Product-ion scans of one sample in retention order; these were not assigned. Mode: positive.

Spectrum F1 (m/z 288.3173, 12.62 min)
x=74.0616 y=18, x=81.0699 y=13, x=85.0657 y=5, x=100.0748 y=8, x=102.0934 y=5, x=123.1170 y=55, x=124.1222 y=6, x=143.0951 y=31, x=145.0508 y=18, x=156.1027 y=8, x=156.1392 y=14, x=159.0686 y=8, x=162.0757 y=12, x=184.1342 y=18, x=190.1263 y=8, x=193.1372 y=12, x=202.1072 y=100, x=203.1075 y=13, x=216.1232 y=21, x=217.1283 y=5, x=227.1408 y=17, x=228.1238 y=5, x=243.1504 y=22, x=245.1510 y=23, x=250.1571 y=12, x=284.1857 y=19, x=284.6849 y=5, x=285.1891 y=6

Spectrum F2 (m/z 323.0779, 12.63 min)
x=81.0705 y=6, x=123.1179 y=31, x=138.0890 y=5, x=140.1465 y=5, x=143.0952 y=34, x=145.0482 y=14, x=156.1008 y=4, x=159.0635 y=4, x=166.1565 y=5, x=171.1272 y=11, x=184.1353 y=19, x=190.1261 y=9, x=193.1400 y=5, x=202.1065 y=100, x=203.1077 y=8, x=216.1257 y=20, x=227.1388 y=14, x=228.1243 y=9, x=235.1761 y=4, x=243.1482 y=13, x=245.1482 y=22, x=250.1547 y=12, x=258.1736 y=20, x=271.1741 y=7, x=277.1449 y=7, x=284.1839 y=22, x=285.1869 y=15, x=312.7140 y=6

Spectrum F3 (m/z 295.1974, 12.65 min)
x=81.0724 y=12, x=84.0800 y=12, x=123.1152 y=30, x=143.0937 y=47, x=145.0484 y=27, x=145.0609 y=9, x=159.0698 y=10, x=163.0859 y=8, x=184.1375 y=18, x=190.7950 y=9, x=193.1452 y=19, x=202.1088 y=100, x=203.1086 y=11, x=215.1545 y=9, x=216.1233 y=27, x=227.1429 y=20, x=231.1232 y=9, x=243.1480 y=13, x=245.1572 y=22, x=246.1409 y=12, x=249.0969 y=12, x=249.1643 y=21, x=265.1784 y=8, x=272.1637 y=8, x=277.1577 y=38, x=277.1933 y=11, x=284.1916 y=12, x=295.2003 y=39

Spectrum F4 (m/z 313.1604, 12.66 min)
x=81.0711 y=6, x=91.0561 y=5, x=120.0819 y=82, x=123.1195 y=13, x=143.0946 y=10, x=145.0511 y=13, x=149.0272 y=5, x=155.0811 y=16, x=162.0748 y=5, x=166.0857 y=12, x=181.0901 y=5, x=183.0619 y=6, x=184.1338 y=5, x=202.1094 y=47, x=211.1471 y=7, x=216.1273 y=5, x=243.1510 y=6, x=245.1472 y=12, x=249.1665 y=5, x=250.1586 y=5, x=267.1800 y=4, x=271.1824 y=5, x=284.1862 y=9, x=284.6895 y=7, x=285.1884 y=6, x=295.1725 y=5, x=302.2038 y=6, x=313.1595 y=100

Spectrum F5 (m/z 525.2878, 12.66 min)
x=127.0860 y=14, x=143.1198 y=20, x=155.0817 y=19, x=171.0761 y=19, x=187.1083 y=42, x=229.1549 y=15, x=244.1300 y=25, x=254.1506 y=21, x=268.1315 y=12, x=268.1747 y=13, x=272.1615 y=11, x=286.1809 y=13, x=325.1540 y=19, x=357.1849 y=39, x=408.2266 y=22, x=422.2073 y=21, x=438.2284 y=24, x=454.2324 y=92, x=465.2516 y=11, x=493.2455 y=14, x=493.3146 y=19, x=503.3022 y=13, x=507.2712 y=15, x=509.2492 y=14, x=511.2473 y=100, x=511.2879 y=37, x=521.3018 y=10, x=521.3265 y=14

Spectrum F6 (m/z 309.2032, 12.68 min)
x=81.0705 y=19, x=123.1189 y=53, x=143.0954 y=30, x=145.0486 y=12, x=145.0565 y=12, x=162.0758 y=9, x=184.1339 y=8, x=190.1251 y=9, x=193.1411 y=13, x=193.1636 y=12, x=202.1087 y=100, x=203.1096 y=15, x=214.1442 y=12, x=216.1232 y=33, x=221.1544 y=23, x=221.1688 y=16, x=227.1432 y=21, x=228.1431 y=12, x=243.1469 y=19, x=245.1506 y=26, x=258.1565 y=10, x=263.0927 y=8, x=284.1816 y=44, x=284.6912 y=16, x=285.1939 y=16, x=291.1622 y=12, x=302.1914 y=19, x=309.2000 y=53

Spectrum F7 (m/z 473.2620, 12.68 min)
x=86.0947 y=11, x=87.0447 y=15, x=89.0588 y=35, x=103.0397 y=59, x=122.0615 y=13, x=131.0686 y=15, x=133.0851 y=100, x=133.0993 y=20, x=136.0715 y=7, x=145.0578 y=14, x=163.0959 y=11, x=177.1120 y=50, x=202.1107 y=16, x=211.1339 y=13, x=211.1549 y=13, x=213.1239 y=21, x=221.1358 y=9, x=230.1263 y=13, x=231.1794 y=9, x=243.1320 y=55, x=247.1203 y=7, x=263.1393 y=28, x=284.1433 y=19, x=348.1788 y=21, x=416.0698 y=23, x=442.2250 y=12, x=455.2884 y=12, x=473.2626 y=53

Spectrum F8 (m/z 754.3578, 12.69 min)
x=70.0651 y=6, x=229.1609 y=11, x=274.0955 y=12, x=300.1161 y=6, x=399.1765 y=55, x=454.2098 y=8, x=456.1874 y=8, x=462.1840 y=16, x=559.2395 y=100, x=560.2267 y=39, x=560.2545 y=35, x=616.2617 y=18

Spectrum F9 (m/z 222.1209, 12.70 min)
x=124.0875 y=1, x=154.0924 y=1, x=158.0051 y=1, x=158.0608 y=1, x=163.0768 y=1, x=164.0750 y=1, x=165.0930 y=1, x=169.1283 y=1, x=176.1481 y=3, x=177.0949 y=1, x=179.0652 y=2, x=180.0761 y=20, x=180.1297 y=1, x=181.0616 y=2, x=182.1956 y=4, x=186.0292 y=3, x=194.1293 y=4, x=194.1622 y=4, x=204.0828 y=3, x=204.1057 y=3, x=222.1245 y=100

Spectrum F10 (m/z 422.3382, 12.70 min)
x=182.1916 y=100, x=211.1457 y=30, x=212.1485 y=30

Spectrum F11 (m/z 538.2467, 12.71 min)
x=173.0933 y=12, x=211.1534 y=16, x=216.1235 y=7, x=226.0097 y=8, x=229.1591 y=6, x=253.9966 y=25, x=263.1467 y=12, x=281.0505 y=6, x=286.1085 y=12, x=286.1387 y=45, x=287.1132 y=9, x=287.1461 y=25, x=310.0617 y=25, x=327.9568 y=6, x=328.0730 y=9, x=334.1234 y=7, x=390.1286 y=7, x=416.2328 y=5, x=418.1292 y=57, x=431.1406 y=23, x=436.1383 y=7, x=456.2194 y=8, x=474.1620 y=14, x=474.1964 y=100, x=492.2071 y=14, x=492.2542 y=14, x=520.2292 y=20, x=538.2402 y=19

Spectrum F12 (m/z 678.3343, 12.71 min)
x=86.0601 y=20, x=159.0806 y=23, x=216.1295 y=13, x=260.1346 y=49, x=325.1485 y=21, x=397.1164 y=18, x=425.2621 y=14, x=426.1980 y=33, x=438.1771 y=19, x=452.1921 y=15, x=456.2228 y=20, x=456.2695 y=15, x=461.2025 y=20, x=468.1014 y=15, x=471.2401 y=20, x=513.1943 y=16, x=513.2269 y=49, x=518.2294 y=21, x=534.7606 y=24, x=547.1686 y=21, x=621.2497 y=28, x=626.8182 y=69, x=631.3175 y=17, x=632.3069 y=17, x=660.8329 y=18, x=669.8168 y=18, x=669.9329 y=30, x=678.3311 y=100

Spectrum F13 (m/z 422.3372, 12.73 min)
x=182.1905 y=100, x=211.1448 y=92, x=212.1480 y=94

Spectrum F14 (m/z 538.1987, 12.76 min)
x=253.9997 y=17, x=310.0628 y=14, x=311.0711 y=5, x=328.0756 y=7, x=418.1319 y=51, x=431.1382 y=12, x=436.1463 y=4, x=446.1974 y=4, x=474.1939 y=100, x=492.2065 y=11, x=520.2244 y=29

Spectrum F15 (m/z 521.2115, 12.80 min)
x=89.0587 y=7, x=133.0856 y=11, x=134.0951 y=5, x=177.1104 y=12, x=211.1406 y=5, x=221.1502 y=6, x=267.0797 y=28, x=283.0626 y=4, x=310.0691 y=4, x=311.0553 y=15, x=311.0734 y=71, x=475.1983 y=100, x=493.2136 y=6, x=504.3145 y=26

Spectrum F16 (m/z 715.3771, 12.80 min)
x=295.0979 y=100, x=313.1059 y=11, x=410.2364 y=4, x=459.2333 y=5, x=505.2351 y=24, x=715.3715 y=11

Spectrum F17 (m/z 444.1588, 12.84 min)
x=123.1164 y=10, x=202.1112 y=18, x=203.1059 y=8, x=211.1414 y=10, x=217.1198 y=7, x=233.1281 y=57, x=234.1330 y=48, x=253.9977 y=40, x=254.0340 y=17, x=267.0085 y=12, x=283.0763 y=22, x=284.1851 y=16, x=284.6908 y=16, x=285.1820 y=8, x=298.2105 y=8, x=310.0623 y=16, x=310.0981 y=66, x=311.0676 y=69, x=315.0675 y=20, x=324.2207 y=9, x=326.2253 y=8, x=354.2125 y=7, x=356.1054 y=100, x=398.0969 y=13, x=398.1562 y=12, x=426.1625 y=9, x=426.2223 y=16, x=426.2678 y=24

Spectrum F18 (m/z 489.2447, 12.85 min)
x=123.1193 y=36, x=143.0927 y=31, x=173.0951 y=17, x=202.1067 y=100, x=203.1111 y=23, x=211.1444 y=41, x=216.1255 y=24, x=227.1366 y=17, x=245.1538 y=47, x=246.1577 y=21, x=272.1534 y=16, x=279.1176 y=58, x=279.1336 y=25, x=284.1904 y=26, x=285.1826 y=38, x=324.2185 y=25, x=342.1861 y=30, x=367.2450 y=27, x=384.7422 y=28, x=385.2612 y=17, x=426.2754 y=18, x=445.2805 y=39, x=461.2518 y=28, x=461.2713 y=18, x=461.2901 y=25, x=471.2454 y=16, x=485.2896 y=41, x=486.2869 y=18

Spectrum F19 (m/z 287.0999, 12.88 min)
x=81.0714 y=13, x=84.0820 y=4, x=102.0917 y=4, x=123.1171 y=42, x=143.0952 y=25, x=145.0498 y=19, x=162.0767 y=7, x=184.1341 y=13, x=190.1259 y=7, x=193.1405 y=6, x=202.1081 y=100, x=203.1098 y=10, x=216.1235 y=13, x=227.1394 y=13, x=228.1247 y=8, x=241.1916 y=4, x=243.1483 y=19, x=245.1512 y=20, x=250.1566 y=7, x=256.8282 y=4, x=271.1739 y=4, x=284.1869 y=23, x=284.6851 y=7, x=285.1865 y=10

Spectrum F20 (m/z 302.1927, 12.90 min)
x=81.0714 y=10, x=102.0931 y=8, x=123.1170 y=44, x=124.1178 y=6, x=143.0944 y=31, x=145.0499 y=22, x=156.1038 y=6, x=159.1140 y=15, x=162.0768 y=8, x=165.0750 y=7, x=177.1021 y=6, x=184.1339 y=15, x=187.1085 y=6, x=190.1254 y=8, x=193.1395 y=10, x=202.1077 y=100, x=203.1136 y=11, x=216.1254 y=13, x=227.1404 y=13, x=228.1247 y=9, x=229.1546 y=6, x=243.1485 y=16, x=245.1510 y=24, x=263.1428 y=15, x=284.1129 y=6, x=284.1874 y=25, x=284.6854 y=6, x=285.1870 y=10

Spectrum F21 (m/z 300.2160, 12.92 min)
x=81.0710 y=1, x=95.0878 y=1, x=109.1011 y=1, x=112.1145 y=2, x=123.1171 y=4, x=124.1176 y=2, x=143.0955 y=3, x=145.0487 y=2, x=151.1487 y=6, x=168.1743 y=7, x=175.0893 y=2, x=184.1336 y=2, x=190.1249 y=1, x=193.1402 y=1, x=202.1082 y=9, x=203.1049 y=1, x=212.1608 y=1, x=216.1241 y=2, x=227.1349 y=2, x=243.1512 y=2, x=245.1475 y=1, x=254.1338 y=2, x=258.1672 y=2, x=282.1246 y=11, x=284.0477 y=2, x=284.1877 y=2, x=285.1917 y=1, x=300.2177 y=100

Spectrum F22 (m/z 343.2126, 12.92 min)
x=81.0708 y=11, x=85.0704 y=9, x=123.1181 y=37, x=143.0942 y=27, x=145.0515 y=22, x=159.0663 y=9, x=184.1029 y=9, x=184.1354 y=17, x=202.1080 y=100, x=203.1095 y=15, x=216.1242 y=36, x=218.1552 y=8, x=227.1417 y=12, x=243.1499 y=16, x=245.1242 y=9, x=245.1502 y=28, x=246.1444 y=15, x=250.1548 y=11, x=265.1657 y=14, x=271.8373 y=9, x=284.1912 y=22, x=284.6838 y=15, x=285.1878 y=13, x=289.2026 y=9, x=302.1977 y=10, x=324.2154 y=11, x=325.0953 y=8, x=341.2493 y=10

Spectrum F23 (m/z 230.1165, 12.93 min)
x=160.9560 y=6, x=188.9854 y=13, x=212.1056 y=100, x=230.1194 y=48

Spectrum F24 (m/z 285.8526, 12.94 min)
x=74.0617 y=16, x=81.0713 y=7, x=123.1179 y=28, x=124.1183 y=4, x=143.0944 y=17, x=145.0500 y=10, x=156.1366 y=7, x=159.0647 y=8, x=162.0739 y=6, x=179.1238 y=82, x=192.1345 y=5, x=202.1058 y=100, x=203.1120 y=9, x=214.1470 y=9, x=216.1239 y=42, x=227.1391 y=5, x=228.1201 y=7, x=243.1482 y=11, x=245.1258 y=4, x=245.1447 y=11, x=245.1607 y=4, x=250.1538 y=5, x=250.1659 y=4, x=268.1158 y=14, x=274.1689 y=25, x=275.1736 y=5, x=284.1873 y=8, x=285.8513 y=10

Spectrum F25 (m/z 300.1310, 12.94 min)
x=81.0715 y=13, x=123.1169 y=49, x=124.1194 y=11, x=143.0957 y=24, x=145.0519 y=25, x=151.1461 y=14, x=168.1733 y=9, x=171.1262 y=9, x=184.1367 y=15, x=193.1400 y=16, x=202.1067 y=100, x=208.8133 y=11, x=216.1261 y=11, x=227.1440 y=11, x=227.9091 y=13, x=243.1506 y=26, x=245.1484 y=17, x=250.1558 y=9, x=254.1358 y=19, x=258.1747 y=38, x=259.1725 y=11, x=265.1681 y=9, x=266.1822 y=8, x=271.1763 y=15, x=282.1254 y=77, x=284.0554 y=15, x=284.1786 y=11, x=293.6926 y=9

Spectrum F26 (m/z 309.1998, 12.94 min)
x=81.0717 y=13, x=123.1176 y=43, x=124.1217 y=9, x=143.0952 y=24, x=145.0495 y=21, x=159.0658 y=10, x=162.0756 y=11, x=169.0943 y=5, x=184.1373 y=9, x=190.1286 y=7, x=202.1083 y=100, x=203.1115 y=19, x=216.1233 y=42, x=217.1280 y=11, x=227.1355 y=11, x=228.1373 y=5, x=228.1512 y=6, x=243.1481 y=13, x=244.1471 y=6, x=245.1520 y=20, x=250.1575 y=17, x=261.8382 y=7, x=262.1666 y=5, x=265.1713 y=6, x=271.1789 y=6, x=284.1981 y=8, x=285.1847 y=11, x=309.1963 y=7

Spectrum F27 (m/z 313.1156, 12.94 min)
x=81.0718 y=8, x=123.1179 y=45, x=143.0956 y=34, x=145.0508 y=14, x=159.0655 y=11, x=162.0761 y=5, x=184.1347 y=15, x=190.1266 y=10, x=202.1089 y=100, x=216.1248 y=53, x=227.1409 y=12, x=227.7517 y=7, x=228.1236 y=7, x=243.1491 y=20, x=245.1515 y=23, x=250.1573 y=44, x=256.8301 y=5, x=267.1734 y=7, x=271.1757 y=4, x=284.1864 y=15, x=284.6866 y=5, x=285.1839 y=6, x=288.8632 y=4, x=291.1970 y=5

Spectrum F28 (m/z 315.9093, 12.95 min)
x=81.0719 y=15, x=102.0913 y=5, x=123.1179 y=36, x=130.0660 y=13, x=143.0946 y=23, x=144.0641 y=7, x=145.0501 y=27, x=159.0617 y=6, x=159.0873 y=6, x=162.0792 y=5, x=184.1361 y=16, x=188.0726 y=26, x=193.1404 y=7, x=202.1093 y=100, x=205.1009 y=14, x=216.1251 y=24, x=227.1404 y=16, x=228.1351 y=15, x=243.1479 y=11, x=245.1521 y=18, x=246.1438 y=5, x=270.1231 y=45, x=271.1774 y=5, x=284.1912 y=17, x=284.6860 y=14, x=285.1805 y=10, x=298.1153 y=11, x=302.2035 y=20

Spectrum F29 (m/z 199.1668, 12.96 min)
x=69.0737 y=37, x=71.0511 y=6, x=111.0454 y=12, x=111.1182 y=100, x=153.1333 y=9, x=157.1080 y=5, x=163.0817 y=7, x=181.0901 y=18, x=181.1233 y=20, x=182.1243 y=10

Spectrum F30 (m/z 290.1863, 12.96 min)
x=120.0770 y=5, x=123.1176 y=13, x=143.0953 y=9, x=202.1068 y=29, x=227.1313 y=6, x=234.1504 y=7, x=245.1299 y=100, x=245.1608 y=8, x=284.1961 y=5

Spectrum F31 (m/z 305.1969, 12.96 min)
x=81.0711 y=10, x=84.0827 y=5, x=123.1174 y=41, x=143.0951 y=28, x=145.0498 y=20, x=156.1022 y=5, x=159.0650 y=8, x=162.0764 y=7, x=184.1333 y=14, x=190.1255 y=6, x=202.1077 y=100, x=203.1115 y=7, x=216.1236 y=39, x=227.1388 y=12, x=228.1245 y=8, x=243.1497 y=18, x=245.1487 y=20, x=250.1543 y=25, x=261.8355 y=5, x=284.1878 y=21, x=285.1806 y=5, x=298.2057 y=5

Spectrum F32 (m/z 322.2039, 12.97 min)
x=123.1182 y=48, x=140.1493 y=13, x=143.0952 y=42, x=144.0639 y=23, x=145.0501 y=32, x=156.1047 y=15, x=158.9765 y=18, x=159.0674 y=14, x=184.1311 y=31, x=188.9821 y=24, x=190.1232 y=10, x=202.1090 y=100, x=203.1118 y=21, x=204.1338 y=15, x=206.1019 y=10, x=216.1222 y=43, x=218.9954 y=10, x=227.1423 y=13, x=234.0154 y=31, x=245.1520 y=36, x=250.1496 y=28, x=265.1660 y=17, x=284.1821 y=10, x=284.6874 y=22, x=285.1926 y=11, x=303.2095 y=16, x=304.1243 y=11, x=306.7012 y=9

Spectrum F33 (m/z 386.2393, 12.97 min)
x=87.0440 y=41, x=123.1158 y=31, x=143.0951 y=28, x=145.0470 y=13, x=184.1360 y=22, x=202.1062 y=100, x=203.1119 y=16, x=216.1165 y=16, x=216.1299 y=18, x=225.1763 y=23, x=227.1444 y=15, x=245.1309 y=14, x=245.1491 y=16, x=264.1022 y=66, x=284.1780 y=13, x=284.6907 y=26, x=285.1862 y=17, x=286.1915 y=14, x=299.0468 y=62, x=301.0653 y=27, x=305.7109 y=12, x=324.2130 y=16, x=325.7238 y=15, x=345.0554 y=76, x=346.1710 y=17, x=355.2337 y=14, x=369.2109 y=56, x=369.2341 y=19

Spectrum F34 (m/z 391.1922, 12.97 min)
x=81.0709 y=5, x=123.1162 y=20, x=143.0943 y=22, x=145.0518 y=7, x=159.0653 y=8, x=176.0945 y=3, x=184.1344 y=12, x=202.1077 y=66, x=216.1236 y=56, x=227.1404 y=7, x=228.1224 y=6, x=242.1405 y=3, x=245.1496 y=14, x=250.1566 y=35, x=284.1853 y=16, x=284.6857 y=26, x=285.1837 y=7, x=291.1946 y=7, x=301.0544 y=3, x=324.2186 y=14, x=325.7258 y=6, x=327.2245 y=3, x=337.9699 y=25, x=338.2177 y=6, x=341.2484 y=5, x=355.8946 y=11, x=384.7409 y=27, x=391.1980 y=100

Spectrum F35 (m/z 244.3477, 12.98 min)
x=188.1259 y=26, x=198.0558 y=16, x=202.1096 y=27, x=215.1226 y=8, x=216.1186 y=100, x=216.1357 y=29, x=226.1455 y=20

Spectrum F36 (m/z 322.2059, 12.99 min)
x=81.0719 y=16, x=84.0809 y=9, x=123.1161 y=59, x=140.1419 y=11, x=143.0952 y=44, x=145.0531 y=32, x=158.9786 y=11, x=162.0777 y=10, x=184.1343 y=16, x=188.9895 y=25, x=190.0332 y=9, x=190.1246 y=9, x=202.1075 y=100, x=203.1145 y=9, x=216.1240 y=49, x=217.1226 y=9, x=218.1294 y=8, x=218.9908 y=8, x=227.1333 y=11, x=234.0152 y=11, x=243.1447 y=12, x=245.1435 y=9, x=245.1566 y=15, x=250.1564 y=8, x=272.1613 y=13, x=284.1843 y=18, x=284.6851 y=13, x=322.2042 y=11

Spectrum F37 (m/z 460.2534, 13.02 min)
x=159.0651 y=4, x=320.1338 y=10, x=360.1666 y=40, x=460.2552 y=100

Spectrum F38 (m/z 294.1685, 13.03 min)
x=81.0739 y=8, x=87.0459 y=8, x=89.0610 y=16, x=99.0476 y=6, x=102.0953 y=6, x=123.1187 y=34, x=126.0559 y=6, x=133.0889 y=18, x=143.0960 y=26, x=145.0534 y=26, x=158.9748 y=9, x=162.0740 y=8, x=165.1087 y=8, x=173.0806 y=7, x=184.1276 y=7, x=188.0104 y=8, x=190.1270 y=16, x=197.1100 y=6, x=202.1080 y=100, x=216.1223 y=23, x=245.1481 y=30, x=248.0848 y=9, x=250.1530 y=23, x=259.1486 y=7, x=265.1724 y=7, x=276.1287 y=9, x=284.1858 y=17, x=285.1816 y=17

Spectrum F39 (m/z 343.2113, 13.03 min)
x=81.0701 y=9, x=102.0909 y=19, x=123.1171 y=48, x=124.1187 y=11, x=143.0951 y=17, x=145.0487 y=31, x=159.0607 y=14, x=162.0755 y=15, x=175.0738 y=19, x=184.1329 y=11, x=193.1368 y=39, x=202.1085 y=100, x=203.1098 y=18, x=216.1204 y=39, x=217.1302 y=13, x=223.8233 y=11, x=227.1435 y=9, x=245.1519 y=13, x=250.1555 y=12, x=265.1653 y=11, x=271.1704 y=9, x=271.8354 y=26, x=302.2042 y=36, x=303.1961 y=10, x=307.0981 y=14, x=322.1787 y=14, x=324.2141 y=10, x=343.2117 y=79

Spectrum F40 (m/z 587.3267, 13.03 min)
x=87.0469 y=21, x=89.0601 y=61, x=95.0493 y=7, x=99.0456 y=18, x=111.0467 y=14, x=125.0574 y=25, x=127.0466 y=8, x=129.0526 y=11, x=133.0856 y=96, x=137.0647 y=12, x=151.0988 y=10, x=155.0676 y=30, x=155.0793 y=14, x=173.0830 y=33, x=177.1110 y=24, x=199.0996 y=19, x=217.1130 y=16, x=221.1390 y=12, x=239.1428 y=7, x=243.1168 y=22, x=261.1370 y=18, x=287.1498 y=25, x=305.1581 y=9, x=331.1815 y=8, x=349.1952 y=12, x=375.2057 y=24, x=385.2133 y=8, x=587.3215 y=100

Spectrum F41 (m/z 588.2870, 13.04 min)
x=89.0599 y=40, x=99.0429 y=18, x=103.0394 y=32, x=133.0871 y=92, x=147.0651 y=28, x=155.0699 y=47, x=163.0974 y=17, x=173.0791 y=24, x=177.1122 y=33, x=191.0922 y=17, x=199.0981 y=27, x=217.1086 y=17, x=243.1234 y=26, x=244.1192 y=16, x=273.1354 y=26, x=288.1512 y=23, x=319.1429 y=46, x=332.1755 y=17, x=363.1647 y=50, x=394.2173 y=21, x=407.2022 y=35, x=451.2215 y=20, x=467.2596 y=22, x=513.2520 y=17, x=525.2436 y=36, x=543.2899 y=22, x=571.2603 y=100, x=588.2813 y=87

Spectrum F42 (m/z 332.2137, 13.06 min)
x=81.0706 y=9, x=123.1166 y=28, x=143.0943 y=20, x=145.0512 y=14, x=156.1026 y=5, x=159.0643 y=9, x=162.0750 y=4, x=184.1324 y=9, x=202.1070 y=66, x=203.1118 y=10, x=216.1238 y=30, x=217.1241 y=4, x=224.8984 y=5, x=227.1392 y=11, x=228.1279 y=7, x=243.1469 y=10, x=245.1507 y=16, x=246.1513 y=7, x=250.1568 y=11, x=265.1696 y=5, x=272.1670 y=4, x=284.1876 y=13, x=284.6851 y=11, x=285.1888 y=12, x=291.6956 y=6, x=324.2168 y=9, x=327.2282 y=4, x=332.2088 y=100

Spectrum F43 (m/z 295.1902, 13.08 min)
x=81.0724 y=10, x=123.1182 y=41, x=143.0948 y=35, x=145.0491 y=17, x=156.1048 y=4, x=157.0945 y=4, x=162.0753 y=6, x=166.1595 y=4, x=169.0962 y=4, x=182.0851 y=5, x=184.1325 y=6, x=190.1244 y=10, x=197.0445 y=5, x=202.1063 y=100, x=203.1138 y=7, x=216.1244 y=20, x=227.1410 y=16, x=243.1518 y=21, x=245.1494 y=24, x=249.0621 y=5, x=250.1538 y=13, x=254.0265 y=6, x=256.8356 y=5, x=284.1876 y=12, x=284.6872 y=10, x=285.1834 y=13, x=286.1803 y=5

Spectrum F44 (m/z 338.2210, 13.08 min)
x=81.0717 y=9, x=123.1160 y=33, x=143.0945 y=25, x=145.0483 y=19, x=156.1030 y=8, x=159.0683 y=7, x=166.1628 y=7, x=184.1358 y=18, x=193.1421 y=7, x=202.1078 y=100, x=203.1125 y=16, x=216.1257 y=22, x=217.1297 y=8, x=227.1403 y=15, x=228.1199 y=15, x=234.1734 y=6, x=243.1499 y=14, x=245.1479 y=18, x=246.1531 y=6, x=250.1579 y=13, x=284.1866 y=24, x=284.6858 y=23, x=285.1834 y=20, x=298.1705 y=6, x=302.1984 y=11, x=324.2237 y=18, x=325.7272 y=9, x=327.2348 y=10

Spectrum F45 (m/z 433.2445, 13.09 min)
x=70.0693 y=7, x=155.0857 y=8, x=202.1029 y=8, x=245.1432 y=4, x=263.1397 y=100, x=268.1654 y=5, x=302.1545 y=5, x=320.1650 y=43, x=415.2486 y=9

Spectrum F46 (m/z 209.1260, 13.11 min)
x=121.0228 y=1, x=121.0280 y=2, x=121.0655 y=4, x=123.0044 y=3, x=139.0380 y=12, x=139.0535 y=2, x=149.0580 y=2, x=149.1047 y=2, x=151.0729 y=3, x=153.0872 y=4, x=153.1365 y=4, x=163.0327 y=12, x=163.0826 y=3, x=163.1199 y=2, x=163.1269 y=3, x=165.0615 y=1, x=166.0699 y=2, x=167.0709 y=5, x=173.0929 y=2, x=178.9247 y=1, x=181.0541 y=5, x=181.1336 y=26, x=191.0325 y=3, x=191.0751 y=1, x=191.0873 y=2, x=191.1091 y=3, x=191.1465 y=6, x=209.1290 y=100

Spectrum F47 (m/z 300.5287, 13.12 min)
x=81.0719 y=7, x=120.0580 y=22, x=123.1178 y=35, x=143.0946 y=24, x=145.0490 y=11, x=159.0667 y=7, x=162.0771 y=5, x=184.1334 y=8, x=202.1099 y=100, x=203.1113 y=7, x=216.1248 y=35, x=227.1378 y=9, x=228.1238 y=6, x=243.1494 y=21, x=245.1518 y=15, x=250.1562 y=27, x=284.1887 y=12, x=285.1843 y=6

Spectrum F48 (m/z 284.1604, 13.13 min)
x=70.0657 y=100, x=81.0719 y=7, x=115.0863 y=34, x=123.1209 y=12, x=124.1314 y=6, x=143.0917 y=22, x=144.1029 y=16, x=145.0462 y=6, x=145.0602 y=7, x=153.1321 y=7, x=162.0730 y=9, x=165.9050 y=19, x=169.0967 y=19, x=184.1268 y=10, x=190.1249 y=5, x=193.1419 y=8, x=202.1101 y=68, x=209.9310 y=5, x=238.1426 y=29, x=238.2243 y=23, x=239.1392 y=56, x=243.1458 y=17, x=245.1521 y=20, x=266.1086 y=45, x=266.1469 y=15, x=267.1268 y=19, x=267.1370 y=71, x=267.1574 y=14

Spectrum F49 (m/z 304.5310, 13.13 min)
x=81.0733 y=9, x=123.1170 y=36, x=124.1211 y=8, x=143.0954 y=42, x=145.0525 y=18, x=162.0764 y=11, x=184.1329 y=15, x=190.1241 y=6, x=202.1077 y=100, x=203.1125 y=12, x=204.1118 y=7, x=214.1448 y=12, x=216.1196 y=15, x=218.1472 y=7, x=227.1392 y=10, x=228.1394 y=6, x=232.1465 y=6, x=243.1529 y=14, x=245.1533 y=23, x=250.1581 y=11, x=251.1601 y=8, x=267.9276 y=10, x=268.1737 y=16, x=271.1735 y=7, x=284.1855 y=16, x=284.6944 y=13, x=286.1686 y=13, x=302.1991 y=10

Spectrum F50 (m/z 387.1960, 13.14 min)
x=123.1208 y=10, x=143.0973 y=18, x=145.0499 y=7, x=171.0695 y=8, x=175.0747 y=7, x=177.0987 y=12, x=177.1089 y=14, x=183.0645 y=9, x=189.0902 y=13, x=201.0516 y=9, x=202.1072 y=50, x=203.1165 y=8, x=213.1444 y=9, x=216.1279 y=13, x=245.1594 y=6, x=255.1207 y=12, x=257.2447 y=14, x=284.1894 y=31, x=285.1581 y=9, x=285.1862 y=7, x=286.1425 y=46, x=295.1145 y=15, x=305.0541 y=7, x=341.1442 y=14, x=345.2308 y=10, x=369.1685 y=6, x=384.7448 y=9, x=387.2001 y=100

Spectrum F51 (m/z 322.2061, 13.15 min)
x=81.0716 y=18, x=123.1173 y=43, x=124.1229 y=10, x=143.0937 y=26, x=145.0511 y=17, x=159.0667 y=15, x=165.1058 y=15, x=184.1317 y=14, x=185.1713 y=10, x=188.9862 y=13, x=193.1425 y=12, x=202.1093 y=100, x=203.1086 y=10, x=205.1336 y=9, x=213.1589 y=10, x=216.1241 y=39, x=245.1511 y=19, x=246.1410 y=22, x=250.1661 y=12, x=260.1487 y=13, x=265.1555 y=12, x=271.1685 y=12, x=272.1641 y=21, x=276.1784 y=12, x=281.1353 y=12, x=284.1902 y=17, x=285.1757 y=11, x=322.2070 y=28

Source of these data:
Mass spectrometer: TripleTOF 5600
Run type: medium control
Method: TripleTOF 5600+ positive, Phenyl-Hexyl nanoLC
Material: culture medium
Treatment: 1 M NaCl (optimal)
Data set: Untargeted Metabolomics of cell-free extracts from Aspergillus sydowii grown under low- and high-salt conditions
Tags: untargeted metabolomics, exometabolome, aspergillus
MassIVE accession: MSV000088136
